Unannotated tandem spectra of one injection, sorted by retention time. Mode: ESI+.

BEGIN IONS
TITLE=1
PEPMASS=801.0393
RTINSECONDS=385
801.0374 100
621.4179 35
563.3791 28
505.3372 34
273.1859 33
244.1657 39
215.1431 42
186.1213 33
175.1306 33
117.0877 28
END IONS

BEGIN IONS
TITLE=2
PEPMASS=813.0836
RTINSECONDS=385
813.0845 100
737.4969 19
679.4675 17
563.3776 18
447.8127 23
389.2491 25
302.2025 20
273.1847 21
175.1290 27
117.0874 16
END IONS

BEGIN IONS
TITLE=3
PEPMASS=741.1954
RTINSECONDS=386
504.1071 23
503.1056 43
429.0907 32
415.0401 24
360.0266 20
359.0294 28
300.0596 19
299.0614 100
239.0924 35
225.0446 24
END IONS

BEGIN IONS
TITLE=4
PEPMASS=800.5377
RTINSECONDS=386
800.5350 100
679.4528 19
621.4195 19
563.3777 28
447.2923 26
273.1852 26
244.1678 30
186.1228 19
175.1321 26
117.0865 22
END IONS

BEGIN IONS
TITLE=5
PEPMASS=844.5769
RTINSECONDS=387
844.5800 100
842.9142 16
842.6119 29
842.2498 22
842.0981 22
841.9066 12
841.5834 27
841.1176 9
186.1181 10
117.0859 14
END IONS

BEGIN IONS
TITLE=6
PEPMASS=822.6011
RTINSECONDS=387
349.2630 23
291.2173 24
262.1905 29
233.1760 100
224.1719 19
175.1287 63
166.1257 22
157.1151 21
117.0859 37
115.0700 40
END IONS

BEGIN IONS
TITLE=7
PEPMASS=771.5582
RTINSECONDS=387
771.5624 100
769.6697 18
769.5461 11
504.3198 6
453.3055 5
438.7925 5
194.9971 5
173.0742 5
166.1229 5
95.0246 5
END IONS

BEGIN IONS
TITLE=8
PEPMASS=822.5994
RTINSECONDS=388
599.4334 34
291.2153 56
262.1924 74
233.1735 52
204.1535 66
195.1440 46
175.1319 99
117.0869 100
108.0827 36
99.0754 55
END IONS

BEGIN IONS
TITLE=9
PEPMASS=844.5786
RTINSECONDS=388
844.5805 100
843.0645 6
842.5836 11
842.2878 6
842.0811 7
841.9112 10
841.5781 9
337.1122 5
273.1878 4
233.1738 5
END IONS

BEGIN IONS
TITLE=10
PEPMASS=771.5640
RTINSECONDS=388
771.5538 100
769.6711 21
769.5820 13
768.6164 12
768.5439 10
447.2984 10
389.2500 7
311.1572 7
288.8889 7
186.1196 10
END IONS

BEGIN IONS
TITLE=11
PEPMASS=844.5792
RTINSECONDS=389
844.5816 100
842.6053 7
842.5656 5
842.2416 3
842.1017 8
841.5883 7
737.5075 3
186.1219 4
175.1320 3
115.0714 3
END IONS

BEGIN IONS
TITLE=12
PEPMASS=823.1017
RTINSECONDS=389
291.2195 34
233.1731 100
224.1697 34
204.1555 37
175.1307 79
157.1237 39
137.1031 43
117.0867 72
108.0802 33
99.0770 41
END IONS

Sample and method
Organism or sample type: Homo sapiens
Acquired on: maXis
Sample: clinical group: healthy; material: skin
Study: DrugMetabolism
Keywords: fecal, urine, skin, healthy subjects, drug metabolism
